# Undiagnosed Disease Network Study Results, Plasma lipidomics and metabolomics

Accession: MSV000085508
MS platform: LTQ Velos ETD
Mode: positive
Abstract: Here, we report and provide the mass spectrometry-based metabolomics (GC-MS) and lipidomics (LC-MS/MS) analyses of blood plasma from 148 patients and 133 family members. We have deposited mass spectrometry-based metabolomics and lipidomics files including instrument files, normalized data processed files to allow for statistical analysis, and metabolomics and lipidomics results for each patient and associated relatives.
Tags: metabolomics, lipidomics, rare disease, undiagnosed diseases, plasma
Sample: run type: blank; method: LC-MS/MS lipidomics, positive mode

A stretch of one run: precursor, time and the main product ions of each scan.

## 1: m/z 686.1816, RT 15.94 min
429.089 17
359.029 9
355.070 100
341.018 12
299.062 36
285.010 17
281.052 48
267.000 7
225.043 17
223.064 55

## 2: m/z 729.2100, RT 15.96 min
712.448 36
711.396 100
698.716 18
689.536 12
666.053 13
631.688 16
609.865 11
607.944 12
591.052 11
571.734 14

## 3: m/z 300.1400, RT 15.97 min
283.280 87
282.201 100
278.000 11
258.231 40
253.810 10
243.158 11
215.029 10
168.835 9
165.205 19
148.067 9

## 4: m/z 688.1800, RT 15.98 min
431.087 28
357.068 100
356.070 45
355.070 93
301.059 23
299.061 43
283.049 31
281.051 60
225.057 29
223.064 76

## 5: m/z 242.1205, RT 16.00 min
225.171 23
223.192 26
206.105 7
200.948 9
196.132 6
195.210 11
184.066 6
183.163 12
182.082 100
138.118 6

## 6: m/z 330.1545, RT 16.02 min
330.159 13
313.146 35
312.155 20
311.242 16
272.229 10
269.266 10
268.220 27
258.140 12
207.057 100
186.071 38

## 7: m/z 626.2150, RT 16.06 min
429.089 7
359.029 16
355.070 100
341.018 21
299.062 23
285.010 21
281.051 30
266.999 8
225.043 11
223.064 35

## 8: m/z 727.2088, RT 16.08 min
709.691 37
708.819 34
700.347 24
699.740 10
669.415 19
666.821 14
629.522 26
628.560 100
606.590 18
597.289 23

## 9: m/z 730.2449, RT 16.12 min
429.087 17
359.029 42
355.070 100
341.017 46
299.062 21
285.010 20
281.051 25
267.000 9
223.064 14
149.045 9

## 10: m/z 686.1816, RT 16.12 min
429.089 17
359.029 10
355.070 100
341.017 13
299.062 40
285.010 15
281.051 56
266.999 10
225.043 20
223.064 60

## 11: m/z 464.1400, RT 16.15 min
431.088 31
361.026 67
360.030 11
359.028 13
343.015 100
342.018 19
341.015 17
151.042 7
149.045 20
147.065 5

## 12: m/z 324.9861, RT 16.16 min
307.306 100
289.273 23
279.230 30
278.346 19
267.180 46
265.219 32
209.099 38
181.137 22
163.047 19
119.145 25

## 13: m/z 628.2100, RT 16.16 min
361.030 18
357.068 100
356.071 43
355.071 67
343.015 18
299.060 17
285.010 18
281.052 19
225.056 20
223.064 40

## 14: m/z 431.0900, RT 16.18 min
431.087 12
361.027 80
360.030 18
359.029 17
343.016 100
342.019 23
341.018 19
151.042 12
149.045 35
147.066 8

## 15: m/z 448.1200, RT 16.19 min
417.785 29
407.789 58
362.027 88
361.027 37
358.899 32
344.016 100
343.016 40
342.017 26
318.856 18
149.045 29

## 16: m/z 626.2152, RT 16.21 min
371.102 8
359.029 16
355.070 100
341.017 23
299.062 24
285.010 23
281.051 28
267.000 9
225.043 9
223.064 37

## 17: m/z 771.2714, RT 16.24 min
753.688 100
752.866 47
743.654 32
735.695 55
725.796 39
712.788 70
711.532 73
683.749 39
586.491 32
350.433 29

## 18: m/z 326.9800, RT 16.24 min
326.985 100
311.961 1
310.961 1

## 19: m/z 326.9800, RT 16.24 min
309.217 100
308.104 21
299.145 25
280.188 25
267.109 50
265.329 30
251.076 79
133.028 40
123.103 25
113.070 21

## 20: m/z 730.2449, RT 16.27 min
429.090 25
359.030 34
355.071 100
341.018 48
322.830 12
299.062 19
285.009 20
281.051 29
239.750 14
223.066 22

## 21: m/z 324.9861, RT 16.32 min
307.341 100
306.365 37
289.344 24
284.064 19
271.247 12
267.108 15
261.223 12
257.082 15
242.985 11
195.167 18

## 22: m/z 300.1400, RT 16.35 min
283.121 100
282.306 52
265.875 14
265.244 8
264.226 26
253.918 8
240.272 14
215.988 6
204.882 7
168.069 7

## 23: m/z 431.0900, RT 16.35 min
431.086 12
361.026 97
360.030 16
359.029 12
343.016 100
342.018 18
341.018 19
151.042 13
149.045 38
147.066 10

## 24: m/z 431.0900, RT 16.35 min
413.201 5
361.049 20
360.176 6
359.010 4
342.960 100
341.955 14
340.995 15

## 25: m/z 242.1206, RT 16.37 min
224.068 100
223.110 21
200.121 20
197.095 6
196.208 6
182.910 23
182.052 100
172.058 7
106.118 13
98.124 9

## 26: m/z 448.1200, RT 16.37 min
417.785 52
407.789 100
389.778 12
362.027 14
358.899 56
356.900 15
344.015 18
328.852 17
318.856 37
179.035 14

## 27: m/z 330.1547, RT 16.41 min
313.252 34
312.273 23
311.342 14
272.213 12
270.168 14
269.207 21
268.227 39
207.007 100
187.233 13
186.160 37

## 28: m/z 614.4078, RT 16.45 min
597.303 100
596.264 42
584.258 12
579.383 7
578.718 6
572.199 5
554.132 7
482.017 7
415.118 31
227.213 5

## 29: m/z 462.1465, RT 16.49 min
443.339 14
429.090 25
421.781 28
411.786 69
371.163 24
359.029 75
341.018 100
320.856 19
239.908 33
149.045 31

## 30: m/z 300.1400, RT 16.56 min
283.176 100
282.351 76
272.963 20
263.714 12
258.032 15
226.992 18
225.112 18
211.267 13
140.085 13
95.121 14

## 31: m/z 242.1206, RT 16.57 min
225.033 49
224.118 60
214.998 7
205.945 15
200.013 15
196.181 11
182.986 8
181.902 100
168.106 13
167.183 8

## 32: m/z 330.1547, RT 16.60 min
313.170 35
312.240 18
311.212 10
272.165 15
270.075 11
258.164 10
255.232 6
207.177 100
186.052 30
123.151 6

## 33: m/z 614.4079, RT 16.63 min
597.485 100
596.433 41
585.364 8
584.407 11
579.412 14
572.227 9
556.401 10
554.471 7
551.135 11
415.258 29

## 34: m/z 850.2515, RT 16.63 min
505.359 94
422.398 100
354.742 96
234.749 88
224.965 89
209.971 92
112.882 79
100.045 74

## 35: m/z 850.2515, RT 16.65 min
815.176 80
814.301 33
790.624 25
503.164 29
445.216 26
429.119 29
371.129 29
355.088 100
341.029 25
281.076 21

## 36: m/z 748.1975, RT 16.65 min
463.220 19
460.953 27
355.071 100
341.017 21
299.062 53
285.010 36
281.051 57
225.044 30
223.064 67
149.045 21

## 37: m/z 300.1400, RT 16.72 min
283.139 100
282.272 46
265.141 13
246.123 7
242.276 9
240.073 9
199.207 10
178.982 6
138.110 6
110.014 6

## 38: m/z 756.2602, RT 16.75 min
738.668 8
721.011 23
719.965 9
650.952 34
445.093 18
428.988 100
370.875 17
355.024 15
277.052 18
206.944 5

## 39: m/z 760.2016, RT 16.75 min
429.089 11
359.029 21
355.070 100
341.018 26
299.062 22
285.010 28
281.051 31
266.999 13
225.043 11
223.064 26

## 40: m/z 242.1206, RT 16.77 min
225.194 9
224.227 51
207.216 8
200.967 7
199.881 12
196.118 7
182.893 7
182.018 100
127.104 8
126.129 6

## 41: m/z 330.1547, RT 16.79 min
313.168 38
312.316 18
311.163 21
270.200 20
269.203 23
268.264 32
258.103 15
207.174 100
186.036 55
145.110 18

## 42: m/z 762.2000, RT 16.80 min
361.028 22
359.029 20
357.068 80
356.071 48
355.070 100
343.015 25
299.063 26
285.010 33
281.052 31
223.064 43

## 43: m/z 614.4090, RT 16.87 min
597.431 100
596.351 37
595.636 7
585.385 8
584.384 10
579.224 16
572.398 8
554.057 8
415.218 25
227.255 5

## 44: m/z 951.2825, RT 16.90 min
933.345 100
917.695 15
906.634 13
890.720 14
766.377 11
714.528 12
669.248 10
631.411 10
629.415 16
604.001 12

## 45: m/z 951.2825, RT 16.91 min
933.590 100
932.522 37
891.447 42
858.166 42
816.120 39
765.310 38
695.471 32
615.851 66
459.156 34
356.914 34

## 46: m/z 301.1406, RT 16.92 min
284.208 17
283.215 22
259.055 15
258.092 7
255.299 6
240.301 100
203.226 6
189.014 10
177.105 8
151.122 7

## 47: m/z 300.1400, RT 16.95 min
283.197 100
269.117 19
266.242 13
265.193 22
255.223 22
254.086 27
240.146 13
235.901 12
168.052 23
111.083 26

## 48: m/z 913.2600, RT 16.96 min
878.169 73
877.217 37
432.085 100
431.060 72
430.071 100
429.113 80
374.055 28
357.093 65
356.048 48
355.090 68

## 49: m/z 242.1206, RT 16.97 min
225.276 35
224.153 74
223.069 26
206.939 9
200.949 14
195.167 13
183.098 13
182.106 100
164.031 9
140.076 9

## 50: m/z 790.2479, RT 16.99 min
429.089 15
359.029 33
355.070 100
341.018 42
299.062 22
285.010 25
281.051 33
237.080 69
223.064 15
149.045 15

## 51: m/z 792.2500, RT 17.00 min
359.030 39
357.068 80
356.072 53
355.071 88
343.015 28
341.017 32
299.062 31
285.011 30
281.051 35
237.080 100

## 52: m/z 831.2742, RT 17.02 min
813.689 100
812.582 20
795.332 17
790.267 20
788.542 17
773.371 22
771.623 67
770.449 32
768.733 21
615.734 17

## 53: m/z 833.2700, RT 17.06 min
816.592 99
815.529 100
797.403 37
765.274 82
719.458 39
620.500 44
575.609 43
527.444 45
356.141 72
355.091 47

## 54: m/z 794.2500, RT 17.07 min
759.278 54
745.230 100
744.511 35
507.147 85
506.152 42
505.093 61
504.347 31
433.096 28
431.161 41
283.056 37

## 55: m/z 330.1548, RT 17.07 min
330.156 100
258.098 2
186.058 20
145.105 12

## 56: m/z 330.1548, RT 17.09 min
313.167 25
312.205 19
311.326 10
272.127 8
271.103 6
270.171 5
256.103 11
255.164 8
207.042 100
186.021 52

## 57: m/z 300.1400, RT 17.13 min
283.256 56
282.352 100
259.172 10
257.945 35
245.208 11
242.233 10
237.199 15
204.203 10
195.906 13
168.006 14

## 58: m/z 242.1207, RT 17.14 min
225.155 8
224.110 84
223.188 14
215.026 10
199.990 13
184.032 8
183.065 26
181.933 100
167.124 14
98.076 8

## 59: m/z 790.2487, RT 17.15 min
429.091 10
359.029 27
355.070 100
341.018 30
299.063 22
285.010 19
281.051 24
237.080 74
223.064 12
149.045 11

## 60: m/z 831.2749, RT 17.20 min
813.708 100
812.691 55
795.766 24
772.436 22
771.495 49
746.890 23
736.464 22
673.484 28
645.720 23
356.184 23

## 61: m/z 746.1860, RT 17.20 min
400.984 12
359.030 12
355.070 100
341.018 18
299.062 35
285.010 35
281.051 48
266.999 17
225.043 21
223.064 46

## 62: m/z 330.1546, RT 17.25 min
313.229 26
312.344 24
272.193 11
269.207 9
268.310 16
258.229 7
207.095 100
186.032 29
145.156 15
123.045 7

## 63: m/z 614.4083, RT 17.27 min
597.469 100
596.328 37
585.425 7
584.337 13
579.498 8
572.331 6
415.307 22

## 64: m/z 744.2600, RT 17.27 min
676.335 91
429.088 45
357.066 45
356.070 27
355.069 79
341.020 27
282.053 27
281.052 41
227.038 35
225.043 100

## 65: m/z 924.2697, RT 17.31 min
429.088 13
359.028 34
355.070 100
341.018 43
299.062 24
285.010 33
281.052 29
267.000 14
223.063 12
149.045 11

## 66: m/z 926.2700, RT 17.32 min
359.029 36
357.067 59
356.071 45
355.070 100
341.018 41
299.061 22
285.010 36
281.051 41
225.043 18
149.045 20

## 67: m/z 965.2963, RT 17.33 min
948.752 42
947.692 100
946.632 44
871.223 27
806.446 17
782.045 18
658.922 15
367.183 16
309.132 17
276.935 18

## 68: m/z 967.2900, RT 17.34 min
950.818 92
949.453 100
948.507 29
931.482 32
833.301 26
692.698 31
638.157 34
521.624 25
515.329 23
445.286 56

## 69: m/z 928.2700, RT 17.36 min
892.925 100
433.077 19
432.019 38
431.032 55
430.061 25
429.008 24
358.026 14
357.060 28
356.124 17
355.048 18

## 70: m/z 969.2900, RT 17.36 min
954.061 100
953.224 21
942.803 25
927.515 12
911.056 25
747.176 14
653.103 23
559.177 14
524.790 26
282.243 12

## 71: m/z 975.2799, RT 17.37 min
969.793 14
959.124 100
957.667 14
956.744 8
948.287 9
888.581 8
839.068 9
826.729 17
811.022 8
753.114 13

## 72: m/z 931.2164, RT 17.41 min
896.000 100

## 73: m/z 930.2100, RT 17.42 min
895.112 100
894.275 31
434.159 12
433.190 35
432.141 33
431.120 44
430.241 15
358.109 13
357.156 21
342.937 9

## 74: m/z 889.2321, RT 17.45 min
854.549 34
829.671 40
828.570 55
811.547 25
557.312 35
429.168 100
369.222 27
355.012 72
341.082 72
281.183 38

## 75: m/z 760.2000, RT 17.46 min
429.089 12
359.029 20
355.070 100
341.018 24
299.062 40
285.010 30
281.052 51
266.999 13
225.043 20
223.064 50

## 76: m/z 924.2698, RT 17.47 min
429.087 13
359.028 32
355.070 100
341.017 42
299.063 18
285.010 32
281.051 30
267.000 16
225.043 11
223.064 12

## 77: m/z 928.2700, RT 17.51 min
893.055 100
891.945 21
446.175 19
432.997 21
432.179 30
431.156 81
430.067 41
429.088 27
358.068 16
357.093 25

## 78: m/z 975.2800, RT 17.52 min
959.085 100
957.162 31
927.716 22
923.030 18
917.277 37
913.789 24
789.982 19
755.681 18
590.923 23
557.822 14

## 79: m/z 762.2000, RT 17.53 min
359.029 23
357.068 86
356.071 54
355.070 100
299.061 45
285.010 38
283.049 33
281.052 68
225.045 31
223.064 74

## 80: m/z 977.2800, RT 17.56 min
961.007 100
959.028 43
920.510 37
919.131 41
917.525 35
892.697 59
792.354 35
761.669 30
661.523 34
428.959 28

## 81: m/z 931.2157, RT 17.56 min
913.738 23
912.575 55
895.885 100
434.067 41
433.055 56
432.101 63
431.197 45
374.084 24
357.136 22
355.154 20

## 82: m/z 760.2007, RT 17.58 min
429.089 13
359.029 18
355.070 100
341.018 23
299.062 33
285.010 24
281.051 42
266.999 12
225.043 15
223.064 46

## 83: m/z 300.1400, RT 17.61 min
283.239 100
282.234 69
265.305 28
252.873 27
240.048 8
239.100 13
223.180 18
133.074 8
110.106 15
106.039 11

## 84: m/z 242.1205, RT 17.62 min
224.256 30
223.099 16
221.189 4
214.061 6
200.197 28
184.063 6
181.990 100
156.057 9
154.111 5
137.858 4

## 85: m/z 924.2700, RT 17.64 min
359.029 30
355.071 100
341.019 32
299.062 19
285.009 25
281.052 27
266.999 12
223.063 11
149.045 9
112.963 7

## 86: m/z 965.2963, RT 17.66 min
948.389 39
947.490 100
930.292 45
929.201 16
907.069 22
905.635 25
826.910 18
656.577 14
577.407 14
337.067 18

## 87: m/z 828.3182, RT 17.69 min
811.581 4
810.448 12
769.305 4
714.464 3
667.243 27
666.583 15
445.028 12
429.024 100
355.033 18
341.075 11

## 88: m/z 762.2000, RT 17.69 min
357.068 93
356.070 54
355.070 100
301.059 24
299.062 48
285.010 37
283.049 31
281.052 59
225.046 31
223.064 66

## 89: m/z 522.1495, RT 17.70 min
415.037 47
359.028 9
344.977 15
341.018 13
326.966 11
299.062 77
281.051 100
221.085 12
149.045 47
147.066 13

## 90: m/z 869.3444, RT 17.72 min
852.620 86
851.772 48
850.764 100
825.875 25
825.039 38
811.694 24
809.611 78
808.721 49
806.602 32
573.493 26

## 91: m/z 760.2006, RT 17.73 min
429.089 12
359.029 13
355.070 100
341.018 16
299.062 31
285.010 24
281.051 41
266.999 11
225.043 17
223.064 44

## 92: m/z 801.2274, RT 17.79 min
783.718 100
782.578 68
764.896 23
755.771 20
754.914 25
743.980 30
742.633 24
741.546 64
687.361 21
636.027 20

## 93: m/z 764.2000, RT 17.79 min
359.065 36
358.068 39
357.068 100
356.071 40
355.070 40
301.059 37
283.049 43
281.051 33
225.057 33
223.064 52

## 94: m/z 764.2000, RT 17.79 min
374.963 34
373.993 39
372.987 100
372.007 37
371.012 35
359.013 26
357.944 32
356.949 94
355.955 35
354.970 28

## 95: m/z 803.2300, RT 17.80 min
785.603 100
784.327 30
771.819 15
757.648 22
756.777 15
745.433 17
743.493 40
714.839 16
634.356 15
407.851 27

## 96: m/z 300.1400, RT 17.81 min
283.205 100
272.813 6
235.200 5
230.167 7
226.063 7
214.170 12
205.111 5
123.962 4
123.090 5
99.098 5

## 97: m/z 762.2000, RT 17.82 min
357.068 84
356.070 55
355.070 100
299.062 42
285.010 35
283.048 23
282.051 18
281.051 51
225.045 28
223.064 68

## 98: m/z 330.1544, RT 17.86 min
330.156 100
258.098 2
186.058 21
145.104 14

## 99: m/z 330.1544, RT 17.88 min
313.186 27
312.285 24
311.135 14
272.029 17
269.258 13
268.227 24
207.031 100
186.098 36
145.025 13
124.136 11

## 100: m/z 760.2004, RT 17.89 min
429.089 11
359.029 10
355.070 100
341.018 14
299.062 33
285.010 27
281.052 43
266.999 9
225.043 17
223.064 45
